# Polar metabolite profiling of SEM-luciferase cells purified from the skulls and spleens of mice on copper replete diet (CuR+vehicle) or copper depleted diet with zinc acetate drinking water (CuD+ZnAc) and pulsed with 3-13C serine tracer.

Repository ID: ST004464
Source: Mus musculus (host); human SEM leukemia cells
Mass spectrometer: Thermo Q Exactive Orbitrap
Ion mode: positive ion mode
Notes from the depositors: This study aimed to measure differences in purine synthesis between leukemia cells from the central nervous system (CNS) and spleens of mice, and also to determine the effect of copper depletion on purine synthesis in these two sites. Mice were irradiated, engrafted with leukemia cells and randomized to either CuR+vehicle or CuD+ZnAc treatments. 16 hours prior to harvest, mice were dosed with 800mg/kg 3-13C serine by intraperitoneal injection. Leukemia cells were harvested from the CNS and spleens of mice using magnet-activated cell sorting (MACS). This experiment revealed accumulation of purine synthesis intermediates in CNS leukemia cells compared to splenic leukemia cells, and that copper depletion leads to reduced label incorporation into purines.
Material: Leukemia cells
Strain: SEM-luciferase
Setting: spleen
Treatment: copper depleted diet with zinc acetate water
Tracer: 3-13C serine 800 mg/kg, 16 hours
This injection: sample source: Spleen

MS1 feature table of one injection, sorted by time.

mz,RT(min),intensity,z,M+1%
128.034,9.54,2.2e5,-,-
723.480,9.54,1.9e5,-,-
144.157,9.54,1.7e5,-,-
776.052,9.54,1.6e5,-,-
411.355,9.54,1.6e5,-,-
89.107,9.54,1.5e5,-,-
419.091,9.54,1.4e5,-,-
358.351,9.54,1.4e5,-,-
468.361,9.54,1.4e5,-,-
103.058,9.54,1.4e5,-,-
86.096,9.54,1.3e5,-,-
110.071,9.54,1.3e5,-,-
112.039,9.56,7.3e5,-,-
890.099,9.56,6.8e5,1,34
357.106,9.56,4.6e5,-,-
458.281,9.56,2.9e5,-,-
386.042,9.56,2.8e5,-,-
275.079,9.56,2.3e5,-,-
532.087,9.56,1.9e5,-,-
161.128,9.56,1.7e5,-,-
466.033,9.56,1.6e5,-,-
140.070,9.56,1.2e5,-,-
710.041,9.58,6.1e5,-,-
277.093,9.58,3.5e5,-,-
545.994,9.58,2.6e5,-,-
249.039,9.58,2.4e5,-,-
232.096,9.58,2.1e5,-,-
353.098,9.58,1.9e5,-,-
347.151,9.58,1.9e5,-,-
756.142,9.58,1.7e5,-,-
242.061,9.58,1.5e5,-,-
473.236,9.58,1.3e5,-,-
368.297,9.58,1.2e5,-,-
735.539,9.58,1.2e5,-,-
220.000,9.60,4.7e5,-,-
587.032,9.60,3.4e5,-,-
233.062,9.60,2.2e5,-,-
295.102,9.60,1.9e5,-,-
386.991,9.60,1.6e5,-,-
789.587,9.60,1.6e5,-,-
614.450,9.60,1.6e5,-,-
851.065,9.60,1.6e5,-,-
186.148,9.60,1.3e5,-,-
216.193,9.60,1.2e5,-,-
203.061,9.60,1.1e5,-,-
142.032,9.62,5.9e5,-,-
143.023,9.62,3.5e5,-,-
787.573,9.62,2.6e5,-,-
847.093,9.62,2.5e5,-,-
400.284,9.62,2.1e5,-,-
442.338,9.62,1.6e5,-,-
138.042,9.62,1.5e5,-,-
127.105,9.62,1.4e5,-,-
913.102,9.62,1.4e5,-,-
120.966,9.64,9.0e5,-,-
512.022,9.64,7.0e5,1,19
484.077,9.64,4.6e5,-,-
161.992,9.64,2.6e5,-,-
468.000,9.64,1.3e5,-,-
489.332,9.64,1.3e5,-,-
205.020,9.64,1.2e5,-,-
706.069,9.66,7.4e5,-,-
757.057,9.66,6.2e5,1,41
772.081,9.66,5.2e5,-,-
325.078,9.66,4.8e5,-,-
118.122,9.66,3.7e5,-,-
420.309,9.66,3.6e5,-,-
653.041,9.66,3.2e5,-,-
697.068,9.66,3.0e5,-,-
372.020,9.66,2.9e5,-,-
241.044,9.66,1.8e5,-,-
118.090,9.66,1.3e5,-,-
509.068,9.66,1.3e5,-,-
432.255,9.66,9.5e4,-,-
342.996,9.68,4.5e5,-,-
146.165,9.68,4.2e5,-,-
270.140,9.68,3.5e5,-,-
465.992,9.68,3.3e5,-,-
179.981,9.68,3.2e5,-,-
444.283,9.68,2.0e5,-,-
728.052,9.68,1.9e5,-,-
386.143,9.68,1.5e5,-,-
204.048,9.68,1.2e5,-,-
407.085,9.70,1.5e5,-,-
811.573,9.70,1.4e5,-,-
234.072,9.70,1.4e5,-,-
232.136,9.72,1.6e5,-,-
112.095,9.72,1.3e5,-,-
279.677,9.72,1.2e5,-,-
103.058,9.72,1.0e5,-,-
104.103,9.74,4.5e5,-,-
358.081,9.74,3.6e5,-,-
262.096,9.74,2.4e5,-,-
246.043,9.74,1.6e5,-,-
112.075,9.74,1.5e5,-,-
577.380,9.74,1.4e5,-,-
326.995,9.76,5.1e5,-,-
283.166,9.76,1.7e5,-,-
260.069,9.76,1.5e5,-,-
393.990,9.76,1.3e5,-,-
210.074,9.76,1.2e5,-,-
73.076,9.77,1.1e5,-,-
282.123,9.77,1.1e5,-,-
370.149,9.79,1.5e5,-,-
209.001,9.79,1.5e5,-,-
148.079,9.79,1.1e5,-,-
185.989,9.81,6.2e5,-,-
221.074,9.81,3.2e5,-,-
489.332,9.81,1.7e5,-,-
297.073,9.81,1.6e5,-,-
162.008,9.81,1.4e5,-,-
196.096,9.81,1.2e5,-,-
152.034,9.81,9.8e4,-,-
368.297,9.81,9.7e4,-,-
332.047,9.83,1.6e5,-,-
343.243,9.83,9.8e4,-,-
307.054,9.85,3.6e5,-,-
328.096,9.85,1.6e5,-,-
597.966,9.85,1.3e5,-,-
429.363,9.85,1.3e5,-,-
475.066,9.85,1.2e5,-,-
271.037,9.85,1.1e5,-,-
204.121,9.85,1.0e5,-,-
164.127,9.85,8.3e4,-,-
466.067,9.87,2.4e5,-,-
382.111,9.87,1.3e5,-,-
321.938,9.87,1.1e5,-,-
236.091,9.87,1.1e5,-,-
174.075,9.87,1.0e5,-,-
269.099,9.87,9.9e4,-,-
465.049,9.89,4.3e5,-,-
422.956,9.89,2.6e5,-,-
299.958,9.89,2.1e5,-,-
217.079,9.89,1.8e5,-,-
104.135,9.89,1.7e5,-,-
476.064,9.89,1.3e5,-,-
213.158,9.89,1.3e5,-,-
512.383,9.89,1.2e5,-,-
391.067,9.89,1.2e5,-,-
165.018,9.89,1.2e5,-,-
380.318,9.89,1.2e5,-,-
335.083,9.89,1.1e5,-,-
650.435,9.89,1.1e5,-,-
658.476,9.89,1.1e5,-,-
131.085,9.89,1.0e5,-,-
796.510,9.89,9.5e4,-,-
283.958,9.91,2.2e5,-,-
424.342,9.91,1.2e5,-,-
170.081,9.91,1.1e5,-,-
366.281,9.91,1.0e5,-,-
403.096,9.93,1.5e5,-,-
442.093,9.93,1.1e5,-,-
150.054,9.93,9.0e4,-,-
444.935,9.93,8.3e4,-,-
203.006,9.95,2.4e5,-,-
134.117,9.95,1.8e5,-,-
708.453,9.95,1.7e5,-,-
368.063,9.95,1.5e5,-,-
247.082,9.95,1.5e5,-,-
375.073,9.95,1.4e5,-,-
248.081,9.95,1.4e5,-,-
283.010,9.95,1.3e5,-,-
267.076,9.95,1.1e5,-,-
309.029,9.97,3.3e5,-,-
104.111,9.97,2.5e5,-,-
104.078,9.97,2.3e5,-,-
402.034,9.97,1.5e5,-,-
357.039,9.97,1.4e5,-,-
533.354,9.97,1.3e5,-,-
379.917,9.97,1.3e5,-,-
188.127,9.97,1.1e5,-,-
813.653,9.97,1.1e5,-,-
432.255,9.97,1.1e5,-,-
222.146,9.97,9.7e4,-,-
401.896,9.99,1.5e5,-,-
208.059,9.99,8.7e4,-,-
142.947,10.01,5.5e5,-,-
665.431,10.01,1.3e5,-,-
370.313,10.01,1.2e5,-,-
299.150,10.01,8.9e4,-,-
154.122,10.01,8.5e4,-,-
171.185,10.03,8.1e5,-,-
522.169,10.03,2.4e5,-,-
681.450,10.03,1.6e5,-,-
711.988,10.03,1.3e5,-,-
709.483,10.03,1.1e5,-,-
228.119,10.03,1.1e5,-,-
420.296,10.03,1.1e5,-,-
224.125,10.03,9.7e4,-,-
73.076,10.03,9.5e4,-,-
210.183,10.03,9.5e4,-,-
172.096,10.03,8.5e4,-,-
146.081,10.04,2.1e5,-,-
300.027,10.04,1.7e5,-,-
353.091,10.04,1.5e5,-,-
294.106,10.04,1.2e5,-,-
209.043,10.04,1.2e5,-,-
370.149,10.04,1.2e5,-,-
260.178,10.04,9.8e4,-,-
244.148,10.04,8.7e4,-,-
211.070,10.04,7.5e4,-,-
358.351,10.06,1.3e5,-,-
432.363,10.06,1.2e5,-,-
746.573,10.06,1.1e5,-,-
356.151,10.06,9.3e4,-,-
350.289,10.06,8.3e4,-,-
435.194,10.08,2.0e5,-,-
118.090,10.10,1.1e5,-,-
178.992,10.10,1.1e5,-,-
454.093,10.10,1.1e5,-,-
200.091,10.10,9.3e4,-,-
333.286,10.10,8.0e4,-,-
156.065,10.12,1.3e5,-,-
120.044,10.12,8.9e4,-,-
181.060,10.12,8.4e4,-,-
227.052,10.14,2.3e5,-,-
245.051,10.14,1.0e5,-,-
242.207,10.14,9.1e4,-,-
386.074,10.16,1.7e5,-,-
243.020,10.16,1.6e5,-,-
207.016,10.16,1.3e5,-,-
299.150,10.16,1.3e5,-,-
610.035,10.16,1.1e5,-,-
368.297,10.16,1.1e5,-,-
147.091,10.16,8.9e4,-,-
383.111,10.16,8.9e4,-,-
399.373,10.16,8.2e4,-,-
112.050,10.18,9.9e5,-,-
346.025,10.18,8.7e5,-,-
588.053,10.18,5.8e5,1,19
469.021,10.18,5.6e5,-,-
412.368,10.18,5.6e5,-,-
504.935,10.18,3.7e5,1,25
370.116,10.18,3.0e5,-,-
393.083,10.18,2.9e5,-,-
499.993,10.18,2.6e5,-,-
277.046,10.18,1.8e5,-,-
322.099,10.18,1.5e5,-,-
259.037,10.18,1.4e5,-,-
102.091,10.18,9.9e4,-,-
167.033,10.18,9.3e4,-,-
277.190,10.18,8.4e4,-,-
130.086,10.18,8.0e4,-,-
287.243,10.18,7.6e4,-,-
347.042,10.20,5.9e5,-,-
631.116,10.20,4.9e5,1,28
482.967,10.20,2.3e5,-,-
198.112,10.20,1.4e5,-,-
321.938,10.20,1.1e5,-,-
521.959,10.20,9.4e4,-,-
330.250,10.20,9.3e4,-,-
149.117,10.20,8.9e4,-,-
261.062,10.20,7.8e4,-,-
868.110,10.22,1.9e5,-,-
96.080,10.22,1.2e5,-,-
242.061,10.22,9.2e4,-,-
288.218,10.22,8.8e4,-,-
143.081,10.22,7.8e4,-,-
286.239,10.24,5.1e5,-,-
317.099,10.24,1.4e5,-,-
363.016,10.24,9.0e4,-,-
316.070,10.24,9.0e4,-,-
545.959,10.26,1.9e5,-,-
156.080,10.26,1.3e5,-,-
313.018,10.26,1.1e5,-,-
230.171,10.26,9.4e4,-,-
295.143,10.26,7.6e4,-,-
216.084,10.28,9.1e4,-,-
261.029,10.28,7.7e4,-,-
301.042,10.30,1.3e5,-,-
411.091,10.30,9.9e4,-,-
343.243,10.30,9.5e4,-,-
746.573,10.30,9.0e4,-,-
736.510,10.30,8.0e4,-,-
350.055,10.31,3.7e5,-,-
273.030,10.31,2.5e5,-,-
305.039,10.31,1.9e5,-,-
219.002,10.31,1.7e5,-,-
393.991,10.31,1.6e5,-,-
205.080,10.31,1.5e5,-,-
378.084,10.31,1.5e5,-,-
459.049,10.31,1.5e5,-,-
287.030,10.31,1.3e5,-,-
353.308,10.31,1.3e5,-,-
154.086,10.31,1.1e5,-,-
276.146,10.31,1.0e5,-,-
156.029,10.31,9.5e4,-,-
191.142,10.31,7.1e4,-,-
210.059,10.33,4.6e5,-,-
303.036,10.33,2.3e5,-,-
119.085,10.33,1.8e5,-,-
313.055,10.33,1.6e5,-,-
348.040,10.33,1.5e5,-,-
340.072,10.33,1.4e5,-,-
184.132,10.33,1.1e5,-,-
143.045,10.33,1.0e5,-,-
213.158,10.33,9.0e4,-,-
322.063,10.37,1.2e5,-,-
210.074,10.37,9.4e4,-,-
355.011,10.37,9.1e4,-,-
349.071,10.37,8.6e4,-,-
331.063,10.37,8.4e4,-,-
208.059,10.37,8.3e4,-,-
181.008,10.39,5.2e5,-,-
231.007,10.39,5.2e5,-,-
365.064,10.39,3.3e5,-,-
333.031,10.39,2.6e5,-,-
319.050,10.39,1.8e5,-,-
303.071,10.39,1.8e5,-,-
346.108,10.39,1.7e5,-,-
403.063,10.39,1.3e5,-,-
268.959,10.39,1.3e5,-,-
365.088,10.39,1.2e5,-,-
184.064,10.39,1.0e5,-,-
102.091,10.39,9.8e4,-,-
252.987,10.41,9.5e5,-,-
730.030,10.41,1.3e5,-,-
88.039,10.41,1.1e5,-,-
457.295,10.41,1.0e5,-,-
166.097,10.41,8.8e4,-,-
708.048,10.43,3.2e5,-,-
226.053,10.43,1.0e5,-,-
249.055,10.43,7.2e4,-,-
186.015,10.45,2.6e5,-,-
335.044,10.45,1.0e5,-,-
204.121,10.45,9.7e4,-,-
489.056,10.45,7.8e4,-,-
610.993,10.47,2.3e5,-,-
226.068,10.47,1.2e5,-,-
113.034,10.47,8.1e4,-,-
274.965,10.47,7.5e4,-,-
363.076,10.49,3.1e5,-,-
191.066,10.49,2.5e5,-,-
158.080,10.49,1.1e5,-,-
258.053,10.49,9.5e4,-,-
155.045,10.49,8.9e4,-,-
182.044,10.49,8.9e4,-,-
567.028,10.51,5.6e5,1,23
403.096,10.51,1.5e5,-,-
419.091,10.51,1.4e5,-,-
261.061,10.51,1.1e5,-,-
224.125,10.51,9.7e4,-,-
200.091,10.51,8.9e4,-,-
291.120,10.53,6.5e5,-,-
310.099,10.53,1.4e5,-,-
214.142,10.53,1.1e5,-,-
420.296,10.53,9.5e4,-,-
219.054,10.55,1.3e5,-,-
172.188,10.55,1.2e5,-,-
370.313,10.55,1.1e5,-,-
658.476,10.55,9.6e4,-,-
181.060,10.55,8.2e4,-,-
144.174,10.55,8.0e4,-,-
670.955,10.57,3.5e5,-,-
148.096,10.57,9.0e4,-,-
97.028,10.58,3.2e5,-,-
759.944,10.58,1.8e5,-,-
725.893,10.58,1.3e5,-,-
203.061,10.58,1.2e5,-,-
601.917,10.58,1.2e5,-,-
287.243,10.58,1.1e5,-,-
813.653,10.58,1.0e5,-,-
294.106,10.58,9.5e4,-,-
328.096,10.58,9.5e4,-,-
283.181,10.58,9.4e4,-,-
127.050,10.58,9.0e4,-,-
277.190,10.58,8.5e4,-,-
324.276,10.58,8.0e4,-,-
123.040,10.60,7.6e5,-,-
648.988,10.60,7.0e5,1,19
382.059,10.60,5.9e5,-,-
911.978,10.60,3.9e5,1,36
449.993,10.60,3.2e5,-,-
125.037,10.60,1.4e5,-,-
141.050,10.60,1.3e5,-,-
410.003,10.60,1.3e5,-,-
553.026,10.60,1.2e5,-,-
560.891,10.60,1.1e5,-,-
811.572,10.60,1.1e5,-,-
366.281,10.60,1.1e5,-,-
160.096,10.60,1.0e5,-,-
461.181,10.60,9.6e4,-,-
152.106,10.60,9.0e4,-,-
345.065,10.60,8.8e4,-,-
213.214,10.60,8.4e4,-,-
186.112,10.60,8.2e4,-,-
244.148,10.60,8.1e4,-,-
546.965,10.62,8.1e5,1,25
270.140,10.62,3.2e5,-,-
545.925,10.62,2.6e5,-,-
746.065,10.62,2.1e5,-,-
386.028,10.62,1.7e5,-,-
203.006,10.62,1.4e5,-,-
705.974,10.62,1.4e5,-,-
194.084,10.62,1.3e5,-,-
189.195,10.62,1.2e5,-,-
386.143,10.62,1.2e5,-,-
563.889,10.62,1.1e5,-,-
126.999,10.62,9.8e4,-,-
309.215,10.62,9.4e4,-,-
